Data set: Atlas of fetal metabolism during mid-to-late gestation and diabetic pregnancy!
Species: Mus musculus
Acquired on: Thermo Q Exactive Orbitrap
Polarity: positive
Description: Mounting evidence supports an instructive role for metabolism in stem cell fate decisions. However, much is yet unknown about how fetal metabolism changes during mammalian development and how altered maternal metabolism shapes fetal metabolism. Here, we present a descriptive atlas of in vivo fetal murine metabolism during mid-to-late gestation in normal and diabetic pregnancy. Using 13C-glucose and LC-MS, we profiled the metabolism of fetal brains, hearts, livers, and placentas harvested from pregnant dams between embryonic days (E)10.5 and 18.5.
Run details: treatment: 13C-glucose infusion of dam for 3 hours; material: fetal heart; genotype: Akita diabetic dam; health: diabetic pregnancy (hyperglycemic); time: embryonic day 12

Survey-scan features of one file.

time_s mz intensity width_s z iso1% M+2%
387 210.0756 5.5e4 23 - - -
387 276.1949 4.6e4 256 - - -
387 342.2008 4.1e4 39 - - -
387 183.0429 3.7e4 26 - - -
387 430.1243 2.8e4 16 - - -
387 188.1279 2.5e4 39 - - -
387 298.0956 2.5e4 45 - - -
387 195.1221 2.5e4 39 - - -
387 172.0962 2.4e4 39 - - -
387 124.0967 2.3e4 61 - - -
387 302.0987 2.3e4 13 - - -
387 183.1012 2.0e4 19 - - -
387 104.0822 2.0e4 48 - - -
391 199.0360 1.9e5 26 - - -
391 408.1421 7.5e4 26 - - -
391 260.0731 7.2e4 29 - - -
391 413.0957 4.3e4 19 - - -
391 259.0917 3.3e4 16 - - -
391 216.0622 2.9e4 23 - - -
391 266.1224 2.6e4 42 - - -
391 344.0889 2.6e4 19 - - -
391 352.1001 2.6e4 26 - - -
391 243.1365 2.2e4 26 - - -
391 175.0960 2.2e4 16 - - -
391 277.0883 2.0e4 26 - - -
394 289.0478 1.6e5 19 - - -
394 717.0586 1.6e5 16 - - -
394 220.0809 1.3e5 16 - - -
394 709.0703 1.3e5 16 - - -
394 322.1055 1.1e5 16 - - -
394 400.2428 1.1e5 692 - - -
394 356.0898 9.6e4 16 - - -
394 238.0914 7.6e4 16 - - -
394 186.1063 7.4e4 13 - - -
394 292.0345 7.4e4 23 - - -
394 307.0580 7.3e4 16 - - -
394 400.1157 6.4e4 23 - - -
394 718.0193 6.2e4 16 - - -
394 220.1170 6.2e4 16 - - -
394 720.0169 5.6e4 16 - - -
394 204.1169 5.5e4 13 - - -
394 162.0756 5.4e4 52 - - -
394 716.0222 5.4e4 13 - - -
394 209.0723 5.2e4 19 - - -
394 145.0492 5.0e4 13 - - -
394 669.1777 4.2e4 23 - - -
394 206.0624 4.1e4 19 - - -
394 141.9987 3.8e4 23 - - -
394 329.0402 3.7e4 19 - - -
394 183.0964 3.5e4 16 - - -
394 244.1171 3.3e4 64 - - -
394 390.1314 3.1e4 16 - - -
394 218.0439 3.1e4 35 - - -
394 245.1123 3.0e4 45 - - -
394 380.0951 2.8e4 16 - - -
394 80.9483 2.8e4 16 - - -
394 330.1282 2.6e4 13 - - -
394 294.0316 2.5e4 16 - - -
394 226.1073 2.4e4 20 - - -
394 187.1072 2.3e4 26 - - -
394 193.1330 2.3e4 51 - - -
394 150.0755 1.6e4 19 - - -
394 130.0496 1.3e4 26 - - -
397 285.1275 1.7e5 19 1 21 26
397 189.1060 1.7e5 16 - - -
397 256.1646 1.3e5 61 - - -
397 213.0937 1.2e5 61 - - -
397 165.0753 8.9e4 10 - - -
397 719.0557 6.6e4 13 - - -
397 248.1118 5.8e4 20 - - -
397 206.1327 5.7e4 10 - - -
397 186.0961 5.4e4 10 - - -
397 264.1070 4.3e4 20 - - -
397 190.0817 4.3e4 20 - - -
397 286.1485 3.5e4 16 - - -
397 147.0648 3.4e4 13 - - -
397 543.1617 3.3e4 16 - - -
397 148.0600 3.2e4 35 - - -
397 191.1102 3.1e4 32 - - -
397 216.0858 2.9e4 29 - - -
397 204.0861 2.9e4 38 - - -
397 129.0544 2.7e4 13 - - -
397 348.0850 2.6e4 13 - - -
397 190.0493 2.5e4 45 - - -
397 89.0349 2.4e4 20 - - -
397 168.0684 2.2e4 42 - - -
397 135.0664 1.9e4 35 - - -
397 192.0860 1.9e4 22 - - -
397 351.1568 1.9e4 16 - - -
397 262.1429 1.9e4 23 - - -
397 141.0907 1.7e4 42 - - -
397 384.1480 1.6e4 16 - - -
397 104.0991 1.4e4 26 - - -
400 255.1169 1.8e5 26 1 22 17
400 332.0741 1.2e5 23 - - -
400 212.1353 6.4e4 35 - - -
400 382.1992 4.3e4 42 - - -
400 292.1016 3.9e4 19 - - -
400 493.2043 3.8e4 19 - - -
400 574.0927 3.5e4 19 - - -
400 261.1372 2.8e4 19 - - -
400 224.0550 2.5e4 16 - - -
400 497.2006 2.4e4 16 - - -
400 149.1282 2.4e4 16 - - -
400 219.0969 2.3e4 25 - - -
400 186.1232 1.8e4 32 - - -
400 227.0618 1.5e4 16 - - -
400 224.1276 1.5e4 32 - - -
404 212.0609 1.9e5 35 - - -
404 310.1194 1.2e5 22 - - -
404 212.1761 1.2e5 23 - - -
404 124.0868 9.6e4 275 - - -
404 120.0504 9.5e4 13 - - -
404 208.0778 9.0e4 22 1 21 -
404 204.0973 8.3e4 29 - - -
404 280.1090 6.4e4 19 - - -
404 515.1864 6.2e4 16 - - -
404 277.0989 6.0e4 19 - - -
404 212.1153 5.7e4 29 - - -
404 212.0731 4.9e4 58 - - -
404 320.0731 4.8e4 19 - - -
404 212.0777 4.7e4 39 - - -
404 307.1091 4.5e4 19 - - -
404 314.0835 3.7e4 16 - - -
404 176.1276 3.6e4 29 - - -
404 375.1158 3.6e4 16 - - -
404 302.1436 3.3e4 22 - - -
404 210.0846 3.2e4 19 - - -
404 440.2040 2.9e4 71 - - -
404 240.1168 2.8e4 16 - - -
404 237.1063 2.6e4 19 - - -
404 485.1758 2.6e4 16 - - -
404 215.0659 2.6e4 16 - - -
404 463.1939 2.5e4 16 - - -
404 260.1710 2.4e4 16 - - -
404 199.1687 2.1e4 35 - - -
404 218.1017 2.1e4 32 - - -
404 188.0913 1.8e4 22 - - -
404 117.0699 1.5e4 19 - - -
407 193.0943 1.6e5 32 - - -
407 164.0289 1.6e5 16 - - -
407 120.1005 8.6e4 19 - - -
407 416.1549 8.1e4 19 - - -
407 221.0416 6.4e4 22 - - -
407 120.0315 6.2e4 26 - - -
407 310.1118 5.8e4 22 - - -
407 362.1001 5.0e4 22 - - -
407 278.0180 5.0e4 22 - - -
407 117.0659 4.0e4 26 - - -
407 120.0830 3.5e4 16 - - -
407 246.1804 3.4e4 19 - - -
407 205.1179 2.8e4 22 - - -
407 155.0425 2.0e4 29 - - -
407 251.0538 2.0e4 29 - - -
407 174.0757 1.6e4 23 - - -
410 285.1363 1.9e5 39 - - -
410 290.1529 1.9e5 29 - - -
410 212.1263 1.8e5 54 - - -
410 276.1904 1.7e5 19 1 11 -
410 212.0586 1.5e5 54 - - -
410 444.1494 1.4e5 16 - - -
410 236.0724 1.1e5 25 - - -
410 249.0363 9.7e4 16 - - -
410 142.0472 9.0e4 16 - - -
410 234.0963 8.9e4 29 1 27 -
410 358.1958 6.9e4 19 - - -
410 306.1148 6.4e4 16 - - -
410 202.0678 6.3e4 26 - - -
410 176.0912 6.3e4 29 - - -
410 245.0736 6.2e4 13 - - -
410 312.1154 6.1e4 16 - - -
410 209.0682 6.0e4 29 - - -
410 237.0758 5.9e4 16 - - -
410 219.0260 4.8e4 29 - - -
410 346.1053 4.7e4 35 - - -
410 121.0625 4.4e4 16 - - -
410 414.1389 3.2e4 22 - - -
410 189.0864 2.9e4 29 - - -
410 231.1166 2.7e4 45 - - -
410 274.1862 2.6e4 45 - - -
410 289.1496 2.5e4 13 - - -
410 198.0426 2.5e4 13 - - -
413 90.0552 1.3e5 19 - - -
413 120.0508 1.3e5 13 - - -
413 210.0967 1.2e5 32 - - -
413 286.1396 1.1e5 26 - - -
413 120.0701 8.0e4 16 - - -
413 287.1429 6.9e4 29 - - -
413 401.2130 6.7e4 23 - - -
413 120.0810 6.6e4 16 - - -
413 120.0295 5.9e4 26 - - -
413 212.1080 5.5e4 42 - - -
413 735.2320 3.2e4 16 - - -
413 345.1867 2.8e4 16 - - -
413 120.0473 2.7e4 19 - - -
413 378.0797 2.7e4 16 - - -
413 201.1592 2.7e4 19 - - -
413 212.1206 2.5e4 25 - - -
413 274.1751 1.8e4 32 - - -
416 223.0914 5.8e4 19 - - -
416 273.0173 5.4e4 41 - - -
416 338.1808 4.3e4 22 - - -
416 164.0662 3.7e4 67 - - -
416 194.1017 3.6e4 16 - - -
416 360.1484 2.9e4 13 - - -
416 233.1124 2.9e4 19 - - -
416 163.9773 2.4e4 13 - - -
416 97.9915 1.3e4 26 - - -
419 398.0318 1.6e5 19 - - -
419 773.0742 1.6e5 13 - - -
419 280.0909 1.6e5 28 - - -
419 495.1076 1.5e5 13 - - -
419 523.0463 1.4e5 13 - - -
419 332.0898 1.2e5 32 - - -
419 315.1482 1.2e5 35 - - -
419 212.0638 9.0e4 22 - - -
419 219.1333 8.6e4 19 - - -
419 383.0852 7.8e4 25 - - -
419 314.1453 7.7e4 83 - - -
419 196.0598 6.4e4 16 - - -
419 223.0805 5.1e4 22 - - -
419 206.1018 2.8e4 35 - - -
419 294.1170 2.4e4 16 - - -
419 304.2472 1.9e4 35 - - -
423 336.0861 1.7e5 22 - - -
423 170.0572 1.5e5 22 - - -
423 247.1392 1.3e5 19 - - -
423 284.0792 8.2e4 16 - - -
423 751.0920 7.7e4 13 - - -
423 312.1383 6.9e4 25 - - -
423 375.1973 3.7e4 13 - - -
423 198.1231 2.8e4 19 - - -
426 518.0907 1.6e5 22 - - -
426 343.1521 1.4e5 22 - - -
426 174.0869 1.2e5 25 - - -
426 126.0077 1.1e5 31 - - -
426 258.1392 8.9e4 28 - - -
426 361.0860 8.9e4 19 - - -
426 876.1059 7.7e4 16 - - -
426 232.0811 6.1e4 22 - - -
426 337.1085 5.6e4 16 - - -
429 104.1072 2.0e5 16 - - -
429 393.0764 1.6e5 19 - - -
429 262.1022 1.4e5 16 - - -
429 283.1092 1.3e5 19 - - -
429 378.0454 1.0e5 16 - - -
429 840.1380 1.0e5 12 - - -
429 98.9834 9.1e4 22 - - -
429 110.0072 7.5e4 25 - - -
429 86.0958 6.7e4 13 - - -
429 71.0727 5.4e4 22 - - -
429 212.1379 5.2e4 31 - - -
429 965.1528 4.9e4 12 - - -
429 508.1373 4.6e4 16 - - -
429 257.0789 4.3e4 16 - - -
429 90.0441 4.0e4 25 - - -
429 71.0718 3.8e4 16 - - -
429 215.1020 3.0e4 45 - - -
432 715.1256 1.9e5 19 - - -
432 258.1314 1.6e5 22 - - -
432 446.1572 1.2e5 25 1 33 -
432 126.0152 1.1e5 12 - - -
432 127.0188 1.1e5 25 - - -
432 90.0780 9.8e4 22 - - -
432 469.1964 9.7e4 28 - - -
432 90.0513 7.8e4 12 - - -
432 515.2113 6.2e4 19 - - -
432 328.1854 2.9e4 31 - - -
435 132.0533 1.9e5 19 - - -
435 258.0788 9.7e4 16 - - -
435 131.0814 6.8e4 31 - - -
435 468.1069 6.4e4 16 - - -
435 272.0901 5.4e4 22 - - -
435 146.9799 4.7e4 209 - - -
438 147.0672 1.4e5 28 - - -
438 258.0750 1.4e5 31 - - -
438 151.0889 1.2e5 19 - - -
438 90.0322 9.7e4 19 - - -
438 522.1185 5.4e4 16 - - -
441 90.0570 1.5e5 25 - - -
441 72.0556 1.1e5 19 - - -
441 272.0786 1.0e5 34 - - -
441 87.0789 1.0e5 22 - - -
441 258.0827 9.5e4 31 - - -
441 136.0611 9.3e4 28 - - -
441 88.0761 8.0e4 235 - - -
441 90.0518 5.9e4 16 - - -
441 90.0774 5.9e4 19 - - -
441 647.1298 5.6e4 16 - - -
441 238.0914 4.6e4 31 - - -
441 790.1296 4.5e4 19 - - -
441 91.0522 4.4e4 22 - - -
441 273.0818 3.4e4 22 - - -
445 147.0999 1.9e5 22 - - -
445 485.0692 1.4e5 19 - - -
445 129.0656 1.3e5 25 - - -
445 132.1969 1.1e5 28 - - -
445 610.0830 9.1e4 19 - - -
445 73.7899 7.1e4 16 - - -
445 360.0549 6.0e4 13 - - -
445 351.0785 5.8e4 25 - - -
445 598.0975 5.3e4 13 - - -
445 278.1450 4.5e4 13 - - -
445 118.1225 4.4e4 22 - - -
445 217.1286 4.1e4 16 - - -
445 102.1278 3.5e4 19 - - -
448 101.0711 1.7e5 31 - - -
448 123.0552 1.6e5 28 - - -
448 171.0759 1.4e5 28 - - -
448 152.0928 8.8e4 28 - - -
448 92.0167 8.0e4 19 - - -
448 90.0465 5.5e4 28 - - -
448 367.1486 5.4e4 19 - - -
448 405.2076 5.2e4 25 - - -
448 542.0664 4.2e4 19 - - -
451 559.1560 1.8e5 25 - - -
451 147.0643 1.4e5 28 - - -
451 147.0839 1.3e5 28 - - -
451 789.1275 1.2e5 22 - - -
451 186.1055 5.8e4 19 - - -
451 360.1692 5.0e4 19 - - -
451 189.1226 4.8e4 31 - - -
451 330.1689 4.0e4 22 - - -
451 228.2314 2.7e4 16 - - -
454 147.0886 1.5e5 16 - - -
454 270.0633 7.5e4 25 - - -
454 268.1017 6.3e4 22 - - -
454 433.1043 6.1e4 16 - - -
454 147.0436 4.1e4 16 - - -
454 244.1647 3.0e4 16 - - -
454 413.0882 2.4e4 12 - - -
457 110.0713 2.1e5 31 - - -
457 321.1136 1.6e5 25 - - -
457 155.0421 1.4e5 16 - - -
457 220.0807 1.0e5 16 - - -
457 397.0929 6.5e4 16 - - -
457 273.0739 5.2e4 16 - - -
457 323.1437 5.2e4 19 - - -
457 212.1158 5.1e4 16 - - -
457 434.1421 4.7e4 12 - - -
457 161.1277 3.6e4 25 - - -
457 156.0977 3.5e4 19 - - -
457 344.1473 3.1e4 16 - - -
457 112.0505 3.1e4 22 - - -
457 117.0739 3.0e4 25 - - -
457 153.0325 1.9e4 13 - - -
460 212.0860 9.6e4 16 - - -
460 144.9818 9.3e4 295 - - -
460 160.1329 8.0e4 13 - - -
460 531.1345 7.3e4 13 - - -
460 167.0333 6.3e4 22 - - -
460 272.1704 5.6e4 16 - - -
460 295.1125 4.7e4 25 - - -
460 219.0970 4.6e4 16 - - -
460 346.0456 3.5e4 13 - - -
460 156.0547 3.4e4 44 - - -
460 234.1328 3.3e4 22 - - -
463 212.0839 1.6e5 47 - - -
463 291.0838 1.5e5 31 - - -
463 519.1771 1.5e5 19 1 26 -
463 146.1649 1.1e5 72 - - -
463 293.0910 1.1e5 19 - - -
463 148.1071 9.5e4 35 - - -
463 595.1560 8.0e4 16 1 44 -
463 265.0226 7.3e4 19 - - -
463 201.1225 5.2e4 19 - - -
463 318.1285 5.2e4 123 - - -
463 266.1224 4.8e4 13 - - -
463 238.0443 4.7e4 28 - - -
463 212.0748 4.2e4 25 - - -
463 617.1763 3.6e4 19 - - -
463 427.1499 3.5e4 25 - - -
463 155.1061 3.5e4 16 - - -
467 435.1262 2.1e5 22 1 45 27
467 301.1418 1.0e5 25 - - -
467 310.0554 7.7e4 31 - - -
467 657.2724 6.0e4 18 - - -
467 316.1603 4.8e4 22 - - -
467 80.9729 4.0e4 12 - - -
467 146.1171 3.2e4 18 - - -
470 148.0535 2.0e5 22 - - -
470 148.0127 1.6e5 32 1 18 -
470 629.2505 1.6e5 15 - - -
470 360.1490 1.3e5 61 - - -
470 477.1594 1.1e5 22 - - -
470 361.1814 9.9e4 22 - - -
470 513.1375 9.5e4 32 - - -
470 105.0741 7.5e4 25 - - -
470 175.0709 7.2e4 22 - - -
470 185.1053 6.8e4 22 - - -
470 361.1535 6.6e4 22 - - -
470 441.1467 5.1e4 15 - - -
470 499.1416 5.1e4 19 - - -
470 331.0682 4.6e4 32 - - -
470 87.0444 4.4e4 12 - - -
470 233.0760 4.0e4 16 - - -
470 291.0730 2.8e4 16 - - -
473 493.1210 1.7e5 22 1 31 -
473 148.0662 1.7e5 28 - - -
473 98.9836 1.6e5 19 - - -
